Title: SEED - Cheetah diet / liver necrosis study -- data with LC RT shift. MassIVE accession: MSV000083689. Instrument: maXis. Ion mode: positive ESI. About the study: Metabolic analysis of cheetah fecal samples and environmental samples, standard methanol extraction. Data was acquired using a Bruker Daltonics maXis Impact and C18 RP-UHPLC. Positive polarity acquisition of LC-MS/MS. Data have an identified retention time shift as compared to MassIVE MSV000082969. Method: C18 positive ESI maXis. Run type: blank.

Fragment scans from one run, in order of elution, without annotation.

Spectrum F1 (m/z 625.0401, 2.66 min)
mz,intensity
477.9901,4
540.0065,12
558.0168,4
622.0291,100
623.0320,17

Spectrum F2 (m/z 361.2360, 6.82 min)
mz,intensity
77.0055,5
105.0361,5
149.0232,100
163.0780,5
173.0841,5
251.0465,16
361.2353,43

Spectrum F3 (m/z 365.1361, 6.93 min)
mz,intensity
121.0286,7
149.0230,100
150.0259,10
151.0286,4
233.0306,5
251.0459,10
341.2354,4
365.1386,23

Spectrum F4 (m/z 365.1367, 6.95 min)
mz,intensity
121.0270,4
149.0234,100
150.0274,10
251.0481,13
365.1347,17

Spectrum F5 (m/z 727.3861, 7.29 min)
mz,intensity
279.1588,6
337.0992,6
365.1354,100
366.1394,30
385.2368,15
399.2615,6

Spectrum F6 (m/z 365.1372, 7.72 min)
mz,intensity
121.0305,4
149.0233,100
150.0277,11
365.1367,11

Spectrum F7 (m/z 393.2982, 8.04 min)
mz,intensity
149.0235,100
150.0269,10
151.0314,4
223.0941,5
251.0448,5
393.2971,18

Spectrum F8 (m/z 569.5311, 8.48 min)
mz,intensity
85.0474,5
99.0591,8
117.0376,7
117.0732,7
123.0417,6
195.0993,6
267.1194,4
282.2787,5
317.2533,15
331.3033,10
551.5234,13
552.5304,5
553.5070,4
566.6268,13
567.5585,4
567.6266,5
569.5354,100

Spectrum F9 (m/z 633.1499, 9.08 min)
mz,intensity
73.0462,1
123.0452,1
137.0590,2
181.0837,2
197.0771,1
209.0811,1
223.0614,4
224.0650,1
225.0581,6
253.1058,1
267.1264,2
281.0560,3
282.0458,1
283.0488,2
285.0135,1
287.0099,3
288.0037,2
301.0617,3
355.0719,3
356.0724,3
357.0669,5
358.0662,2
361.0260,3
365.1563,1
372.0995,1
373.1007,2
631.4822,2
633.1493,100

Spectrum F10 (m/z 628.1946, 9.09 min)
mz,intensity
73.0472,11
91.0577,5
123.0416,8
137.0094,5
184.8872,6
207.0314,9
209.0806,8
223.0646,49
224.0615,8
225.0458,26
226.0522,5
227.0288,6
266.9969,17
268.9903,5
281.0539,25
282.0545,7
285.0086,36
286.0061,7
297.0825,5
299.0624,51
300.0622,13
341.0226,10
342.0190,6
343.0271,5
355.0696,100
356.0692,30
357.0677,28
359.0296,17
361.0300,5
371.1035,17
372.1050,10
373.0977,6
429.0847,9
625.3395,5
625.3898,10
626.3912,6

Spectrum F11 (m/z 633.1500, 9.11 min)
mz,intensity
149.0460,2
179.0678,2
181.0879,3
195.0946,3
197.0751,3
223.0671,4
224.0626,3
225.0523,3
267.0004,3
281.0516,3
295.1527,4
299.0626,5
301.0624,3
353.2246,2
355.0808,2
356.0675,4
357.0684,11
358.0691,3
360.0300,2
361.0270,2
373.0970,4
631.3500,2
631.4812,3
633.1499,100

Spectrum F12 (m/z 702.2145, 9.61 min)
mz,intensity
123.0412,18
137.0589,9
149.0445,10
223.0630,24
225.0431,19
266.9965,12
281.0481,26
285.0087,37
297.0826,14
299.0638,48
337.1024,11
341.0139,20
342.0150,11
355.0703,100
356.0709,34
357.0671,39
359.0294,26
361.0297,16
371.1015,16
373.0960,13
374.0905,9
429.0892,14
430.0836,12
699.4956,12

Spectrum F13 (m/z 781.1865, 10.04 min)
mz,intensity
123.0431,2
189.0534,1
207.0325,1
223.0625,2
224.0649,2
225.0584,1
267.9999,1
285.0107,2
295.1192,2
297.0826,1
299.0595,3
300.0599,2
301.0593,3
341.0094,1
343.0154,2
355.0709,3
356.0699,6
357.0703,5
358.0732,2
359.0287,2
360.0261,3
361.0249,2
371.0968,2
372.1049,3
373.0961,3
379.2468,1
385.2341,1
430.0944,2
431.0915,3
777.5413,2
779.3782,1
781.1871,100

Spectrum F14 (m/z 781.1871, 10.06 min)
mz,intensity
149.0451,2
167.0551,1
193.0840,1
223.0642,4
224.0629,4
225.0612,3
237.1038,1
281.0547,1
282.0572,1
283.0505,2
285.0100,3
287.0061,2
299.0681,4
300.0633,3
301.0596,3
341.0203,2
342.0217,2
343.0180,2
355.0703,7
356.0719,11
357.0672,7
358.0696,1
359.0302,3
360.0333,1
361.0229,3
365.1345,1
371.0937,2
372.0940,3
373.1004,4
374.0875,2
418.0247,1
431.0928,2
445.1289,2
449.2491,1
549.3607,1
781.1876,100

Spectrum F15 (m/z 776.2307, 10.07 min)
mz,intensity
147.0657,6
149.0457,14
167.0561,6
207.0313,5
223.0637,32
224.0629,7
225.0429,9
266.9984,15
268.9941,4
281.0503,19
282.0469,9
283.0472,5
285.0115,27
286.0077,6
297.0830,9
299.0621,44
300.0649,13
301.0612,13
341.0168,18
343.0248,8
355.0696,100
356.0699,36
357.0680,16
358.0773,5
359.0311,28
360.0312,9
361.0283,7
371.1035,31
372.1035,15
373.0978,9
415.0454,5
429.0890,21
430.0881,10
431.0868,10
445.1107,8
773.3812,5

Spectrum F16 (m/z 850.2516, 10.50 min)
mz,intensity
73.0458,4
147.0664,7
149.0456,7
167.0564,4
221.0828,3
223.0634,25
224.0656,7
225.0439,10
239.0899,4
266.9995,11
281.0509,18
282.0458,4
285.0110,18
286.0090,4
297.0803,9
299.0627,30
300.0661,5
341.0168,19
342.0220,6
343.0166,5
355.0701,100
356.0710,38
357.0718,21
358.0698,5
359.0275,29
360.0264,8
361.0246,4
371.1000,47
372.1029,17
373.0972,9
417.0367,3
429.0919,27
430.0904,11
431.0885,6
445.1189,13
446.1176,6

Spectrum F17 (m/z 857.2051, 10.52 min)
mz,intensity
137.0574,5
223.0604,3
237.1093,5
300.0677,3
311.1422,3
343.0160,4
355.0689,6
356.0654,5
357.0664,12
358.0751,7
447.1191,3
855.2067,100
857.2061,50

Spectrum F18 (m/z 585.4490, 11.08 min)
mz,intensity
123.0412,12
140.0786,6
147.0125,6
158.9628,5
181.0831,7
193.0826,9
195.0968,8
197.0775,7
209.0805,6
211.0944,8
223.0949,10
237.1124,10
239.0935,6
251.0893,6
252.0881,5
253.1119,4
255.1240,5
265.1344,5
267.1205,6
283.1093,5
309.1306,5
339.1403,5
582.3706,16
583.3305,5
583.3777,10
583.4300,8
583.5167,5
585.4493,100

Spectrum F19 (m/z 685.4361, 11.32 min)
mz,intensity
685.4365,100

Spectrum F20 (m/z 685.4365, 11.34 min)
mz,intensity
685.4362,100

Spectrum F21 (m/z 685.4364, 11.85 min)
mz,intensity
107.9673,2
158.9640,8
175.0334,2
197.0788,3
216.9251,6
217.0422,3
226.9507,5
237.1075,3
253.1137,2
311.1535,3
341.1601,2
343.2201,6
369.1994,2
409.1819,2
417.2588,2
682.5676,3
683.3495,3
683.3852,3
683.4434,6
683.6331,3
685.4349,100

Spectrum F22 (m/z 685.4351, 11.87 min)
mz,intensity
80.9491,4
90.9768,4
107.9651,4
123.0401,3
158.9622,12
175.9554,3
195.0959,3
211.0896,4
216.9250,3
218.9205,3
226.9473,7
233.0313,3
239.0906,3
253.1416,3
343.2182,6
344.2250,3
437.1860,2
553.2658,3
683.4388,5
685.4362,100

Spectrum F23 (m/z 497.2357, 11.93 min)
mz,intensity
90.9763,56
121.0620,5
123.0420,9
132.9869,6
147.0117,7
149.0226,5
153.0519,7
158.9639,100
163.0721,8
175.0365,6
179.0672,10
179.1033,5
181.0828,7
209.0742,5
221.1140,5
226.9514,31
235.1338,5
237.1108,8
239.1285,6
245.1105,5
267.1222,5
295.1498,14
325.1613,6
359.1583,5
494.2433,6
494.3150,17
494.5703,20
495.2195,8
495.2537,10
495.3211,8
495.5747,12
497.2355,6

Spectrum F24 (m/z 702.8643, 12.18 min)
mz,intensity
90.9763,6
158.9646,26
226.9517,100
227.9551,5
294.9403,4
362.9267,16
430.9127,7

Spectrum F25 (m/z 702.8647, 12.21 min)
mz,intensity
90.9766,10
158.9646,33
226.9514,100
227.9561,4
280.8958,10
282.8936,5
294.9415,11
306.8970,4
362.9230,15
